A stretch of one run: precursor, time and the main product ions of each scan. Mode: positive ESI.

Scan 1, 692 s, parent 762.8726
strong (>30%): 226.952 101.070 496.332
medium (5-30%): 679.459 438.286 380.248 186.124 447.293 409.272 389.253 467.809 158.967 371.242 505.342 216.920 612.419 467.317 554.374

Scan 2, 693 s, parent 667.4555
strong (>30%): 667.457
medium (5-30%): 226.954 467.313
weak (<5%): 409.271 438.288 380.248 621.422 389.253 505.342 447.293 563.379 117.093 158.963 175.136 87.045 496.334 438.795 313.204

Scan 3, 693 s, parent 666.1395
strong (>30%): 495.263 226.952 551.335 409.265 389.253 438.295 447.295 496.336 505.335 158.964 563.378 117.093 351.229 621.417
medium (5-30%): 439.206 607.395 608.403 313.203

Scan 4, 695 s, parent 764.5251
strong (>30%): 764.531 101.071
medium (5-30%): 226.953 467.304 496.327 438.292 737.501 693.569 621.421
weak (<5%): 525.354 409.269 738.507 763.009 679.463 694.568 554.366 371.243 762.525

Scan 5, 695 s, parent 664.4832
strong (>30%): 495.264 226.952 551.332 117.091 409.270 447.298 438.289 621.417 505.335 467.814 496.268 563.381 607.393 439.209 467.313 389.251 496.336 87.044

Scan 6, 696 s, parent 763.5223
strong (>30%): 101.071
medium (5-30%): 226.951 693.568 496.327 467.315 409.270 216.921 467.813 737.502 694.580 215.145 438.286 158.962 244.169 496.835 380.249 157.103 727.982

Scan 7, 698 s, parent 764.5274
strong (>30%): 764.530 101.072
medium (5-30%): 226.952 438.289 693.566 505.335 409.270 621.421 496.336 467.313 158.966 554.372 447.297 694.574 216.930 218.919
weak (<5%): 102.074 525.864

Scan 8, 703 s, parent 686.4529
strong (>30%): 686.453
medium (5-30%): 667.461 226.952 117.090 668.122 671.457 621.420 684.442 158.963 667.791
weak (<5%): 99.081 133.089 389.261 447.292 505.332 563.373 438.789 671.123

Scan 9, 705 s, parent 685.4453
strong (>30%): 685.437
medium (5-30%): 467.315 87.044 226.950 158.965 670.795 447.302 438.289 117.092 679.461 505.340 667.786 400.766 409.272 554.873 175.131 203.130 667.444

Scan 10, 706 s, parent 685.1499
strong (>30%): 87.045 467.310 621.413 447.293 505.334 438.294 158.965 525.356 380.251 563.370 679.463 117.090 226.954 389.253 437.279 438.792 495.320
medium (5-30%): 496.839

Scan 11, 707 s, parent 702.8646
strong (>30%): 226.952
medium (5-30%): 158.964 362.926 163.000 90.978 227.956 294.940
weak (<5%): 699.417

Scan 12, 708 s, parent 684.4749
strong (>30%): 438.290 409.270 447.292 87.043 380.251 467.308 226.953 117.091 563.375 496.337 621.420 157.124 389.249 175.132 467.817 505.339 158.964 679.465

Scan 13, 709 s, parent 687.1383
strong (>30%): 687.138
medium (5-30%): 685.441 438.288
weak (<5%): 467.309 389.251 496.331 409.269 117.091 621.427 447.295 380.753 679.461 226.951 670.782 525.355 351.234 505.337 380.251

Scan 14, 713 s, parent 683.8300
strong (>30%): 467.309 409.269 447.296 679.458 505.340 389.252 467.816 621.420 496.328 438.287 438.789 380.247 563.378 117.092 409.770 313.196 175.132 371.241

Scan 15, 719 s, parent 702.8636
strong (>30%): 226.952
medium (5-30%): 158.966 362.928 90.976 87.043 294.940 298.967 699.462
weak (<5%): 227.955 230.987 380.247

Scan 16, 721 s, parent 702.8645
strong (>30%): 226.953
medium (5-30%): 158.963 90.977 362.928 87.045 294.940 690.138 669.929 230.986 162.998

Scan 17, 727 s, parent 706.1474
strong (>30%): 706.148 226.952
medium (5-30%): 687.135 158.965 117.092 686.803 690.469 467.312 87.044
weak (<5%): 244.168 90.977 704.471 481.290 175.138 496.837 655.939 438.296 496.330

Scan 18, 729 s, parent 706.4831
strong (>30%): 706.487 226.952
medium (5-30%): 158.963 447.295 686.808 467.307 371.238 704.974 409.273 687.131 87.047 203.128 704.468
weak (<5%): 351.727 548.765 458.837 216.924 690.479

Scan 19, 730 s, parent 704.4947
strong (>30%): 226.951
medium (5-30%): 158.966 438.295 447.288 294.943 90.977 389.254 87.043 409.270 362.924 583.897 216.923 175.131 117.091 563.391

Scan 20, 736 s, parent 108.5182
strong (>30%): 97.010 99.949 57.936 72.937 88.005 101.951 106.017

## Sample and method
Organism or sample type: Mus musculus
MS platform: maXis
Preparation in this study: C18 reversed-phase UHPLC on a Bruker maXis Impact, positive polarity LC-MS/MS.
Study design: Mouse samples analysed by C18 reversed-phase LC-MS/MS in 96-well plate format as part of a SEED project.
Method: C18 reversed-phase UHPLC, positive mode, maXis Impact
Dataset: SEED - select analysis files
